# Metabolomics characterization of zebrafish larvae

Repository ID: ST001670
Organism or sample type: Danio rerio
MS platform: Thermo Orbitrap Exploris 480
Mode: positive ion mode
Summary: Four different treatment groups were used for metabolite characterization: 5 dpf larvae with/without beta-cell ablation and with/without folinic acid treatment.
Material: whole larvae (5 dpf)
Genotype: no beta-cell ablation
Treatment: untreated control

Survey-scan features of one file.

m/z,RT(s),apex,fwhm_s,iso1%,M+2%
243.059,174,1.0e5,5,-,-
393.286,175,5.8e5,3,-,-
363.268,175,1.5e5,3,-,-
230.140,175,1.2e5,5,-,-
350.171,175,9.1e4,3,-,-
304.300,175,1.6e5,3,-,-
324.130,175,1.4e5,9,-,-
362.335,175,1.4e5,16,-,-
191.091,175,1.4e5,18,-,-
489.315,175,1.4e5,5,-,-
320.106,175,1.3e5,5,-,-
393.152,175,1.3e5,5,-,-
555.354,175,1.2e5,3,-,-
346.311,175,1.1e5,3,-,-
564.307,175,1.0e5,3,-,-
445.288,176,1.4e5,5,33,-
467.301,176,1.2e5,5,-,-
310.131,176,1.2e5,11,-,-
696.438,176,1.1e5,5,-,-
395.295,176,9.5e4,6,-,-
346.132,176,9.2e4,6,-,-
330.227,176,8.3e4,4,-,-
377.284,176,8.3e4,5,-,-
608.387,177,2.9e5,11,-,-
432.134,177,2.7e5,4,-,-
165.051,177,2.3e5,13,-,-
181.069,177,2.3e5,11,-,-
652.412,177,1.8e5,7,-,-
334.332,177,1.8e5,9,-,-
423.275,177,1.3e5,5,-,-
401.262,177,1.1e5,5,62,-
533.342,177,8.1e4,3,-,-
443.273,177,7.8e4,5,-,-
350.121,177,7.7e4,4,-,-
330.337,177,2.1e5,5,-,-
245.186,177,1.3e5,3,-,-
379.249,177,1.0e5,5,47,-
364.142,177,1.0e5,6,-,-
238.094,178,1.3e5,17,-,-
399.246,178,9.5e4,5,-,-
839.560,179,5.7e5,33,-,-
762.529,179,5.4e5,20,44,-
317.305,179,3.4e5,16,-,-
564.359,179,3.4e5,10,27,-
197.092,179,2.6e5,11,-,-
310.311,179,1.8e5,14,23,-
692.407,179,1.2e5,8,-,-
184.133,179,1.0e5,16,-,-
383.331,179,1.0e5,10,-,-
609.390,179,8.1e4,8,-,-
285.298,179,8.0e4,8,-,-
316.212,180,2.5e5,5,-,-
851.563,180,1.4e5,19,-,-
648.380,180,1.3e5,8,34,-
72.081,180,1.1e5,36,-,-
226.129,180,1.0e5,16,-,-
202.144,180,9.2e4,16,-,-
476.307,181,5.4e5,16,23,-
97.040,181,1.8e5,25,-,-
604.355,181,1.5e5,9,-,-
334.059,181,1.3e5,10,-,-
855.579,181,1.2e5,27,-,-
135.101,181,9.0e4,51,-,-
94.045,181,8.5e4,5,-,-
247.166,181,8.5e4,11,-,-
746.533,182,7.4e5,20,45,13
432.280,182,7.1e5,19,19,-
850.559,182,2.9e5,17,-,-
788.548,182,2.8e5,23,47,-
302.086,182,1.6e5,16,-,-
263.142,182,1.4e5,4,-,-
629.547,182,1.3e5,23,-,-
790.519,182,1.1e5,14,53,-
321.156,182,8.7e4,5,-,-
146.064,182,8.4e4,50,-,-
246.206,182,4.9e5,50,-,-
880.591,182,3.8e5,19,51,-
603.535,182,2.9e5,18,41,-
816.538,182,1.5e5,14,59,-
863.565,182,1.4e5,23,-,-
560.328,182,1.3e5,18,-,-
389.258,183,1.4e5,40,-,-
277.138,183,1.3e5,23,-,-
336.326,183,8.5e4,10,-,-
89.107,183,8.4e4,25,-,-
481.429,183,7.7e4,19,-,-
242.092,184,8.5e4,4,-,-
276.146,185,4.0e5,24,8,-
274.274,185,2.3e5,10,15,-
299.101,185,1.2e5,42,-,-
524.452,187,1.3e5,16,32,-
387.112,187,9.8e4,13,-,-
436.400,188,5.2e5,18,25,-
327.201,188,2.5e5,36,-,-
480.426,188,2.5e5,16,-,-
732.481,188,1.3e5,18,46,-
247.094,188,1.1e5,46,-,-
704.487,188,1.1e5,20,50,-
679.475,188,9.5e4,22,-,-
692.523,188,8.7e4,20,-,-
